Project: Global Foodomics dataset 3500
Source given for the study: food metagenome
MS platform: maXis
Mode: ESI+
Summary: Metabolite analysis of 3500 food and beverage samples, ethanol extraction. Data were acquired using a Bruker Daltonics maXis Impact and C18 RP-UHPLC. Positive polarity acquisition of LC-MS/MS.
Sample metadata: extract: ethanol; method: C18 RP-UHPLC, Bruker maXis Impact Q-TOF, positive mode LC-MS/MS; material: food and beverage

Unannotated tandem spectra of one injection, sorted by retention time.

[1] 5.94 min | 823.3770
mz: 423.3253, rel: 999; mz: 469.3308, rel: 703; mz: 203.1783, rel: 479; mz: 189.1627, rel: 385; mz: 451.3206, rel: 365; mz: 424.3287, rel: 343; mz: 405.3144, rel: 336; mz: 177.1617, rel: 322; mz: 425.3395, rel: 315; mz: 235.1673, rel: 303

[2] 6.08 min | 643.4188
mz: 333.2026, rel: 999; mz: 335.2173, rel: 277; mz: 334.2055, rel: 193

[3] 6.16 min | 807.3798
mz: 407.3298, rel: 999; mz: 453.3354, rel: 716; mz: 435.3238, rel: 328; mz: 408.3350, rel: 324; mz: 454.3396, rel: 285; mz: 201.1628, rel: 254; mz: 189.1625, rel: 237; mz: 187.1468, rel: 218; mz: 425.3401, rel: 204; mz: 203.1779, rel: 159

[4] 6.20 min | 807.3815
mz: 407.3295, rel: 999; mz: 409.3448, rel: 837; mz: 203.1780, rel: 833; mz: 453.3355, rel: 805; mz: 189.1614, rel: 522; mz: 437.3411, rel: 460; mz: 408.3347, rel: 314; mz: 205.1571, rel: 303; mz: 201.1630, rel: 285; mz: 187.1456, rel: 274

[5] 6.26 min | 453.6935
mz: 268.2614, rel: 999; mz: 269.2647, rel: 185; mz: 203.1792, rel: 114; mz: 409.3420, rel: 75; mz: 410.3488, rel: 61; mz: 119.0846, rel: 59; mz: 163.1497, rel: 56; mz: 147.1141, rel: 56; mz: 135.1129, rel: 55; mz: 189.1626, rel: 44

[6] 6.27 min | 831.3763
mz: 831.3784, rel: 999; mz: 359.0220, rel: 96; mz: 377.0296, rel: 79; mz: 711.3698, rel: 33; mz: 203.1746, rel: 21; mz: 495.3454, rel: 18; mz: 712.3809, rel: 15; mz: 201.0001, rel: 13; mz: 437.3438, rel: 13; mz: 451.3445, rel: 13

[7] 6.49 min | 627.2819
mz: 627.2822, rel: 999; mz: 624.0349, rel: 298; mz: 567.2572, rel: 144; mz: 625.0354, rel: 58; mz: 568.2604, rel: 53; mz: 542.0127, rel: 26; mz: 507.2466, rel: 25; mz: 337.1045, rel: 22; mz: 609.2733, rel: 22; mz: 623.0261, rel: 17

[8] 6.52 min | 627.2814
mz: 627.2802, rel: 999; mz: 624.0308, rel: 549; mz: 567.2591, rel: 131; mz: 552.2034, rel: 80; mz: 568.2648, rel: 67; mz: 625.0294, rel: 65; mz: 609.2724, rel: 52; mz: 625.2614, rel: 46; mz: 553.2089, rel: 45; mz: 594.2573, rel: 38

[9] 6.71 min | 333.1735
mz: 333.1719, rel: 999; mz: 315.1618, rel: 975; mz: 110.9734, rel: 170; mz: 316.1642, rel: 156; mz: 128.9829, rel: 116; mz: 146.9954, rel: 46; mz: 185.0506, rel: 41; mz: 313.1499, rel: 40; mz: 263.0937, rel: 39

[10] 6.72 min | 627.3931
mz: 333.1726, rel: 999; mz: 315.1618, rel: 480; mz: 351.1826, rel: 308; mz: 334.1764, rel: 219; mz: 624.0366, rel: 87; mz: 316.1653, rel: 86; mz: 352.1866, rel: 60

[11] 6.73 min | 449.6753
mz: 252.0973, rel: 999; mz: 130.0487, rel: 915; mz: 282.1078, rel: 600; mz: 84.0430, rel: 437; mz: 273.1038, rel: 326; mz: 259.1031, rel: 284; mz: 243.0385, rel: 270; mz: 142.0303, rel: 198; mz: 333.1743, rel: 197; mz: 274.1097, rel: 169

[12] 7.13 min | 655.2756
mz: 591.2231, rel: 999; mz: 623.2495, rel: 995; mz: 592.2251, rel: 439; mz: 624.2526, rel: 416; mz: 548.2173, rel: 138; mz: 593.2302, rel: 92; mz: 573.2106, rel: 87; mz: 547.2328, rel: 83; mz: 549.2256, rel: 80; mz: 625.2514, rel: 79
